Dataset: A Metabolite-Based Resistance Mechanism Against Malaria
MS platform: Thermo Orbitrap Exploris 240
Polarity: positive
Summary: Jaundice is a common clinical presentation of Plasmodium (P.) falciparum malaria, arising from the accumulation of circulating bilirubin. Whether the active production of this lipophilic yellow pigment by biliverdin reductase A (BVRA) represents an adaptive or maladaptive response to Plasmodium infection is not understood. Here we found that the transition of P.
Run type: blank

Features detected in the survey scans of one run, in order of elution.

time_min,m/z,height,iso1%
11.52,332.3429,1.1e4,-
11.52,318.1904,1.1e4,-
11.54,157.1696,1.2e4,-
11.54,230.1746,1.2e4,-
11.54,290.1957,1.1e4,-
11.54,321.1303,1.0e4,-
11.55,370.2792,1.3e4,-
11.57,172.1060,1.2e4,-
11.57,312.2528,1.1e4,-
11.57,293.8845,1.1e4,-
11.60,133.0856,1.5e4,-
11.60,183.1124,1.1e4,-
11.60,214.1798,1.0e4,-
11.61,280.0961,1.1e4,-
11.61,686.1996,1.1e4,-
11.63,334.2218,1.4e4,-
11.64,76.0940,1.1e4,-
11.64,330.2634,9.9e3,-
11.66,312.2375,1.1e4,-
11.66,330.2269,9.9e3,-
11.68,74.0949,5.4e4,-
11.68,124.0754,1.4e4,-
11.69,268.1750,1.1e4,-
11.71,202.9151,1.2e4,-
11.71,245.1136,1.0e4,-
11.72,171.1852,1.0e4,-
11.74,343.3312,1.8e4,-
11.74,101.0594,1.0e4,-
11.78,400.3049,1.7e4,-
11.78,363.3098,1.0e4,-
11.78,72.0442,9.9e3,-
11.81,192.1378,1.0e4,-
11.83,91.0525,1.1e4,-
11.83,146.1536,1.0e4,-
11.84,288.1800,1.2e4,-
11.84,144.0652,1.1e4,-
11.84,157.1696,9.9e3,-
11.84,290.1956,9.8e3,-
11.84,286.2371,9.7e3,-
11.86,184.0277,9.9e3,-
11.87,217.0312,1.4e4,-
11.87,262.9627,1.4e4,-
11.87,276.1952,1.2e4,-
11.87,235.0041,9.7e3,-
11.89,182.0218,3.5e4,-
11.89,243.9921,1.3e4,-
11.89,97.0394,1.1e4,-
11.91,183.1681,1.2e4,-
11.91,236.0018,1.2e4,-
11.91,361.3651,1.1e4,-
11.91,278.0011,1.1e4,-
11.91,151.9494,1.0e4,-
11.94,502.3469,1.3e4,-
11.94,332.8794,1.3e4,-
11.94,686.2001,1.1e4,-
11.94,187.1073,1.0e4,-
11.94,163.9647,9.7e3,-
11.97,302.1956,1.6e4,-
11.98,368.8645,1.2e4,-
11.98,341.9037,1.2e4,-
12.00,409.3710,1.2e4,-
12.00,331.1176,1.1e4,-
12.01,220.9341,3.6e4,-
12.01,235.1535,1.0e4,-
12.01,171.0074,9.8e3,-
12.03,112.0503,9.7e3,-
12.06,183.9445,1.1e4,-
12.06,332.2061,1.1e4,-
12.06,181.1695,9.9e3,-
12.07,502.3471,1.1e4,-
12.09,286.0033,1.4e4,-
12.11,246.0488,2.8e4,-
12.11,261.0133,2.3e4,-
12.11,254.9906,1.3e4,-
12.11,163.0936,1.2e4,-
12.11,157.1696,1.1e4,-
12.11,337.3135,1.0e4,-
12.11,275.9746,9.9e3,-
12.12,265.0194,6.9e4,-
12.12,264.0216,6.7e4,-
12.12,184.0784,4.5e4,-
12.12,206.0603,3.7e4,-
12.12,146.1649,2.4e4,-
12.12,287.0012,2.4e4,-
12.12,222.0342,1.7e4,-
12.12,268.0307,1.5e4,-
12.12,286.2371,1.1e4,-
12.12,354.2479,9.8e3,-
12.14,115.0878,6.8e4,-
12.14,161.0932,3.5e4,-
12.14,266.0170,3.5e4,-
12.14,212.1641,1.1e4,-
12.14,284.1698,1.1e4,-
12.14,365.3448,1.1e4,-
12.14,184.1441,1.0e4,-
12.15,352.2451,1.4e4,-
12.15,571.4597,1.1e4,-
12.15,332.3177,1.0e4,-
12.18,227.1273,1.0e4,-
12.18,389.2570,1.0e4,-
